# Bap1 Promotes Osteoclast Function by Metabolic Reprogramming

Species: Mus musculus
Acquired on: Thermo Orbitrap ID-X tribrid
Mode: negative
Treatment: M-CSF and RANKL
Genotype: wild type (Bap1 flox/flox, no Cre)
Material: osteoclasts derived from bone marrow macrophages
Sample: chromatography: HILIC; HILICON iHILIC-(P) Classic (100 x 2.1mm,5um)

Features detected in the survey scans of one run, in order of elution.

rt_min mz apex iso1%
4.26 385.257 7.2e3 -
4.26 270.812 5.9e3 -
4.26 303.131 5.9e3 -
4.26 253.218 5.7e3 -
4.26 264.060 4.3e3 -
4.26 205.160 4.0e3 -
4.26 130.041 3.8e3 -
4.26 243.075 3.6e3 -
4.26 156.066 3.3e3 -
4.26 407.157 3.2e3 -
4.26 133.052 2.5e3 -
4.26 299.202 2.2e3 -
4.26 156.998 2.2e3 -
4.26 129.092 1.8e3 -
4.29 161.057 2.8e4 -
4.29 173.082 2.8e4 -
4.29 130.931 2.4e4 -
4.29 399.236 1.2e4 -
4.29 285.084 8.5e3 -
4.29 228.099 8.1e3 -
4.29 300.040 4.3e3 -
4.29 333.142 4.1e3 -
4.29 113.061 3.6e3 -
4.29 152.019 3.4e3 -
4.29 280.052 3.2e3 -
4.29 270.102 3.0e3 -
4.29 140.986 2.9e3 -
4.29 184.061 2.9e3 -
4.29 520.261 2.8e3 -
4.29 335.110 2.7e3 -
4.29 583.346 2.6e3 -
4.29 136.051 2.6e3 -
4.29 513.341 2.5e3 -
4.29 135.050 2.3e3 -
4.29 165.067 2.3e3 -
4.29 186.113 2.2e3 -
4.29 144.057 2.1e3 -
4.29 285.271 1.9e3 -
4.29 241.108 1.9e3 -
4.29 273.135 1.9e3 -
4.29 303.233 1.8e3 -
4.29 84.028 1.7e3 -
4.29 224.983 1.5e3 -
4.32 91.030 3.2e4 -
4.32 94.980 2.9e4 -
4.32 88.040 2.2e4 -
4.32 99.020 2.0e4 -
4.32 373.173 1.9e4 -
4.32 132.929 1.1e4 -
4.32 109.041 9.1e3 -
4.32 332.146 8.5e3 -
4.32 174.957 4.3e3 -
4.32 154.087 3.9e3 -
4.32 408.162 3.3e3 -
4.32 292.115 3.2e3 -
4.32 138.056 2.5e3 -
4.32 132.020 2.3e3 -
4.32 129.030 2.0e3 -
4.32 72.993 1.9e3 -
4.32 199.061 1.6e3 -
4.32 235.122 1.6e3 -
4.35 428.288 3.2e4 15
4.35 112.052 3.1e4 -
4.35 357.250 2.2e4 13
4.35 241.094 1.6e4 -
4.35 259.005 9.0e3 -
4.35 601.355 8.6e3 29
4.35 168.050 4.2e3 -
4.35 731.886 2.8e3 -
4.35 704.395 2.3e3 -
4.35 140.072 2.2e3 -
4.35 255.225 1.9e3 -
4.38 371.230 1.9e4 17
4.38 116.934 1.4e4 -
4.38 539.357 1.2e4 31
4.38 172.958 1.2e4 -
4.38 117.030 6.8e3 -
4.38 376.119 5.7e3 -
4.38 99.045 4.4e3 -
4.38 94.991 2.4e3 -
4.38 155.947 1.8e3 -
4.38 80.975 1.8e3 -
4.38 112.004 1.7e3 -
4.41 74.025 2.7e4 -
4.41 151.061 2.4e4 -
4.41 75.009 1.1e4 -
4.41 116.050 1.0e4 -
4.41 179.056 9.7e3 -
4.41 187.038 3.8e3 -
4.41 142.066 3.5e3 -
4.41 225.065 3.3e3 -
4.41 132.057 2.4e3 -
4.41 330.142 2.3e3 -
4.41 150.042 1.6e3 -
4.44 202.083 1.1e4 -
4.44 456.294 9.2e3 21
4.44 557.340 7.0e3 45
4.44 144.975 6.8e3 -
4.44 571.131 6.3e3 -
4.44 405.214 4.3e3 -
4.44 237.092 3.7e3 -
4.44 577.278 3.6e3 -
4.44 472.277 2.7e3 -
4.44 101.036 2.6e3 -
4.44 137.940 2.6e3 -
4.44 496.324 2.4e3 -
4.44 184.040 1.9e3 -
4.44 470.310 1.9e3 -
4.44 191.056 1.5e3 -
4.44 122.061 1.5e3 -
4.47 130.931 2.2e4 -
4.47 304.034 2.1e4 -
4.47 431.099 1.8e4 -
4.47 386.114 1.4e4 -
4.47 93.001 1.2e4 -
4.47 316.151 6.0e3 -
4.47 81.046 3.7e3 -
4.47 336.898 3.2e3 -
4.47 299.136 2.7e3 -
4.47 275.935 2.3e3 -
4.47 299.025 2.2e3 -
4.47 181.029 2.2e3 -
4.47 336.327 1.9e3 -
4.47 352.064 1.8e3 -
4.47 111.045 1.7e3 -
4.47 120.045 1.5e3 -
4.50 112.052 3.4e4 -
4.50 191.067 3.2e4 7
4.50 194.906 1.7e4 -
4.50 154.947 1.3e4 -
4.50 369.087 6.3e3 -
4.50 357.225 3.3e3 -
4.50 238.109 3.1e3 -
4.50 162.045 2.9e3 -
4.50 87.004 2.8e3 -
4.50 78.959 2.5e3 -
4.50 146.082 2.5e3 -
4.50 213.186 2.2e3 -
4.50 92.034 1.9e3 -
4.50 184.098 1.3e3 -
4.53 95.980 3.2e4 -
4.53 96.970 3.0e4 -
4.53 116.928 2.2e4 -
4.53 88.040 2.1e4 -
4.53 232.094 1.9e4 -
4.53 131.046 1.8e4 -
4.53 712.385 7.9e3 70
4.53 712.879 7.8e3 45
4.53 466.134 7.4e3 -
4.53 349.016 5.4e3 -
4.53 196.074 5.4e3 -
4.53 426.994 5.0e3 -
4.53 152.996 3.9e3 -
4.53 198.008 3.7e3 -
4.53 93.019 3.4e3 -
4.53 155.071 3.3e3 -
4.53 277.086 2.0e3 -
4.53 162.031 1.9e3 -
4.53 429.199 1.8e3 -
4.53 201.040 1.4e3 -
4.56 267.025 6.5e3 -
4.56 712.377 6.0e3 93
4.56 340.046 5.7e3 -
4.56 245.051 5.4e3 -
4.56 420.145 5.3e3 -
4.56 245.036 5.3e3 -
4.56 268.105 5.1e3 -
4.56 419.009 4.0e3 -
4.56 491.093 3.9e3 -
4.56 444.210 2.9e3 -
4.56 272.883 2.6e3 -
4.56 179.997 2.5e3 -
4.56 157.098 2.0e3 -
4.59 306.077 1.3e4 -
4.59 269.014 7.3e3 -
4.59 116.074 6.2e3 -
4.59 152.534 5.7e3 -
4.59 346.991 5.3e3 -
4.59 302.136 5.2e3 -
4.59 257.055 4.9e3 -
4.59 705.374 4.4e3 98
4.59 94.030 4.3e3 -
4.59 400.256 2.8e3 -
4.59 365.002 2.4e3 -
4.59 116.959 2.4e3 -
4.59 154.062 2.1e3 -
4.59 193.072 2.1e3 -
4.59 421.245 2.0e3 -
4.59 449.252 2.0e3 -
4.59 215.129 1.5e3 -
4.59 385.221 1.4e3 -
4.59 553.345 1.3e3 -
4.62 131.035 2.5e4 -
4.62 741.890 5.4e3 -
4.62 82.030 5.0e3 -
4.62 268.018 2.6e3 -
4.62 117.069 2.0e3 -
4.62 339.142 1.7e3 -
4.62 166.062 1.3e3 -
4.62 267.096 1.3e3 -
